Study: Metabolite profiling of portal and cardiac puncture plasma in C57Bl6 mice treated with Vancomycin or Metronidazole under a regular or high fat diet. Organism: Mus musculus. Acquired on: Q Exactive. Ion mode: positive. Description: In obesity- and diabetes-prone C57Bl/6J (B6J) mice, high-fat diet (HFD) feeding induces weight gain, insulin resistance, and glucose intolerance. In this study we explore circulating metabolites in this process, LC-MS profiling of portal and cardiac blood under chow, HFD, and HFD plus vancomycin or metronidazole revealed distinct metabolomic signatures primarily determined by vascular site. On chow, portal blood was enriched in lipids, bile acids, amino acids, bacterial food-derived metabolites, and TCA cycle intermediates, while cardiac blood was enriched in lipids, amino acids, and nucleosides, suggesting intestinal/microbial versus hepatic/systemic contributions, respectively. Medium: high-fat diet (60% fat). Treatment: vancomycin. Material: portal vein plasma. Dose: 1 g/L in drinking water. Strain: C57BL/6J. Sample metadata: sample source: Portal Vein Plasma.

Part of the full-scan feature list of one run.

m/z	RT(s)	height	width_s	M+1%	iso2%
79.021	789	2.9e6	2	-	-
75.099	790	4.2e5	4	-	-
126.054	790	2.3e5	23	8	-
125.985	791	7.2e5	3	-	-
171.185	792	5.0e5	46	-	-
167.012	792	6.4e5	7	-	-
125.986	794	6.6e5	2	-	-
102.127	796	1.7e6	8	-	-
125.985	796	7.3e5	3	-	-
79.021	800	2.7e6	1	-	-
128.070	800	1.7e5	21	-	-
125.986	801	7.2e5	4	-	-
75.099	801	4.2e5	2	-	-
79.021	802	2.8e6	1	-	-
79.021	806	2.8e6	3	-	-
102.127	806	1.8e6	6	-	-
125.986	806	7.6e5	4	-	-
167.012	806	6.5e5	7	-	-
135.101	806	2.5e5	30	-	-
79.021	807	2.5e6	2	-	-
75.100	807	3.6e5	2	-	-
102.127	808	1.7e6	7	-	-
125.986	808	7.0e5	5	-	-
125.986	812	6.9e5	4	-	-
75.100	813	3.5e5	1	-	-
167.012	813	6.1e5	6	-	-
79.021	815	2.6e6	1	-	-
75.099	815	4.1e5	3	-	-
79.021	816	2.7e6	3	-	-
125.986	818	6.9e5	4	-	-
135.101	819	2.3e5	12	-	-
79.021	820	2.7e6	2	-	-
102.127	820	1.7e6	9	-	-
167.012	822	5.7e5	2	-	-
79.021	823	2.7e6	2	-	-
79.021	825	2.5e6	1	-	-
118.064	825	2.0e5	130	-	-
126.054	825	2.4e5	136	-	-
125.986	826	7.2e5	7	-	-
79.021	827	2.4e6	2	-	-
125.986	829	6.9e5	1	-	-
102.127	830	1.7e6	6	-	-
129.101	831	2.9e5	7	-	-
79.021	831	2.7e6	3	-	-
125.986	831	6.6e5	2	-	-
167.012	831	6.5e5	2	-	-
100.075	833	1.9e5	20	8	-
125.986	833	6.7e5	1	-	-
79.021	833	2.8e6	4	-	-
125.985	835	6.8e5	2	-	-
75.099	836	4.5e5	10	-	-
171.148	836	5.9e5	33	-	-
79.021	839	2.6e6	2	-	-
125.985	841	7.3e5	9	-	-
79.021	841	2.4e6	2	-	-
102.127	841	1.7e6	15	-	-
100.075	841	2.1e5	26	-	-
135.101	842	2.3e5	20	-	-
75.099	845	4.2e5	4	-	-
125.986	847	6.8e5	2	-	-
102.127	847	1.7e6	2	-	-
79.021	848	2.3e6	3	-	-
125.986	848	6.6e5	1	-	-
125.986	849	6.6e5	2	-	-
75.099	850	4.0e5	3	-	-
135.101	850	2.3e5	16	-	-
214.099	851	1.8e5	69	-	-
125.986	851	6.6e5	1	-	-
167.012	851	6.5e5	9	-	-
79.021	853	2.4e6	1	-	-
125.986	853	7.1e5	2	-	-
75.099	853	4.0e5	3	-	-
171.148	854	5.7e5	39	-	-
79.021	854	2.3e6	1	-	-
75.099	855	4.0e5	3	-	-
79.021	857	2.6e6	3	-	-
79.021	858	2.6e6	1	-	-
102.127	858	1.8e6	18	-	-
167.012	858	6.4e5	5	-	-
143.153	858	3.0e5	67	-	-
75.099	860	4.3e5	9	-	-
125.986	862	6.7e5	1	-	-
171.185	862	5.0e5	78	-	-
135.101	863	2.3e5	15	-	-
79.021	863	2.4e6	3	-	-
167.012	864	6.2e5	5	-	-
102.127	866	1.6e6	6	-	-
125.986	866	6.8e5	5	-	-
75.099	866	4.2e5	8	-	-
118.064	867	1.9e5	9	-	-
146.164	868	7.0e5	64	-	-
79.021	872	2.4e6	4	-	-
102.127	872	1.7e6	10	-	-
75.099	874	3.9e5	3	-	-
79.021	876	2.3e6	4	-	-
167.012	876	6.4e5	9	-	-
118.064	876	1.9e5	9	-	-
167.012	879	6.4e5	9	-	-
79.021	881	2.3e6	3	-	-
125.985	881	6.9e5	1	-	-
79.021	881	2.2e6	1	-	-
143.154	884	3.0e5	25	-	-
79.021	885	2.3e6	8	-	-
125.986	887	6.9e5	5	-	-
100.075	890	2.0e5	90	-	-
125.986	891	6.9e5	7	-	-
102.127	891	1.7e6	7	-	-
79.021	892	2.3e6	3	-	-
79.021	892	2.1e6	2	-	-
75.099	893	4.2e5	7	-	-
135.101	894	2.3e5	17	-	-
171.148	894	5.5e5	23	-	-
75.099	894	4.1e5	1	-	-
79.021	895	2.0e6	2	-	-
102.127	898	1.7e6	7	-	-
125.986	898	6.9e5	1	-	-
135.101	898	2.3e5	5	-	-
167.012	898	6.4e5	13	-	-
79.021	901	2.0e6	1	-	-
102.127	902	1.6e6	3	-	-
125.986	902	6.8e5	3	-	-
75.099	903	4.1e5	7	-	-
79.021	904	2.0e6	1	-	-
167.012	905	6.7e5	9	-	-
102.127	905	1.6e6	2	-	-
102.127	906	1.6e6	3	-	-
143.154	908	3.1e5	20	-	-
214.099	909	1.7e5	11	-	-
135.101	909	2.5e5	18	-	-
118.064	909	2.0e5	52	-	-
79.021	909	2.2e6	1	-	-
75.099	909	3.4e5	1	-	-
75.099	910	3.9e5	1	-	-
125.986	911	6.9e5	4	-	-
125.986	912	6.6e5	2	-	-
79.021	912	2.0e6	1	-	-
75.099	913	4.2e5	5	-	-
206.151	913	6.6e5	13	-	-
171.148	913	5.4e5	23	-	-
102.127	914	1.6e6	2	-	-
171.185	914	4.8e5	41	-	-
167.012	914	7.1e5	7	-	-
79.021	915	2.1e6	3	-	-
125.986	915	7.2e5	3	-	-
79.021	916	2.1e6	2	-	-
125.986	916	6.9e5	2	-	-
102.127	917	1.6e6	4	-	-
75.099	918	4.2e5	3	-	-
79.021	919	2.2e6	3	-	-
135.101	919	2.4e5	16	-	-
79.021	919	2.1e6	1	-	-
75.099	922	3.7e5	2	-	-
125.985	926	7.6e5	5	-	-
167.012	927	6.5e5	14	-	-
75.099	928	3.9e5	3	-	-
79.021	928	2.0e6	2	-	-
125.985	930	6.6e5	4	-	-
79.021	930	2.2e6	3	-	-
102.127	930	1.7e6	4	-	-
146.164	930	4.9e5	30	-	-
102.127	932	1.6e6	3	-	-
75.099	932	4.2e5	3	-	-
125.986	932	6.8e5	2	-	-
171.185	933	4.6e5	5	-	-
79.021	934	1.9e6	1	-	-
125.986	934	6.8e5	3	-	-
79.021	934	2.1e6	2	-	-
214.099	935	1.7e5	22	-	-
75.099	935	3.7e5	1	-	-
126.054	938	2.2e5	11	-	-
79.021	939	2.0e6	2	-	-
75.099	939	4.0e5	5	-	-
171.185	939	4.7e5	4	-	-
79.021	940	2.0e6	2	-	-
125.985	941	6.8e5	5	-	-
135.101	942	2.3e5	19	-	-
79.021	942	2.1e6	2	-	-
102.127	942	1.7e6	26	-	-
75.099	944	4.2e5	6	-	-
126.054	944	2.2e5	11	-	-
79.021	944	2.1e6	2	-	-
171.185	944	4.8e5	5	-	-
167.012	945	6.5e5	13	-	-
143.153	945	3.0e5	22	-	-
79.021	945	1.9e6	2	-	-
167.012	946	5.7e5	1	-	-
125.985	948	6.7e5	2	-	-
125.985	950	6.5e5	2	-	-
214.099	952	1.8e5	15	-	-
75.099	953	4.0e5	1	-	-
125.985	953	6.4e5	3	-	-
259.146	954	2.2e5	268	-	-
167.012	955	6.3e5	13	-	-
75.099	955	4.1e5	5	-	-
79.021	957	1.9e6	2	-	-
79.021	959	1.8e6	1	-	-
171.185	959	4.8e5	13	-	-
75.099	959	4.1e5	3	-	-
79.021	960	2.3e6	2	-	-
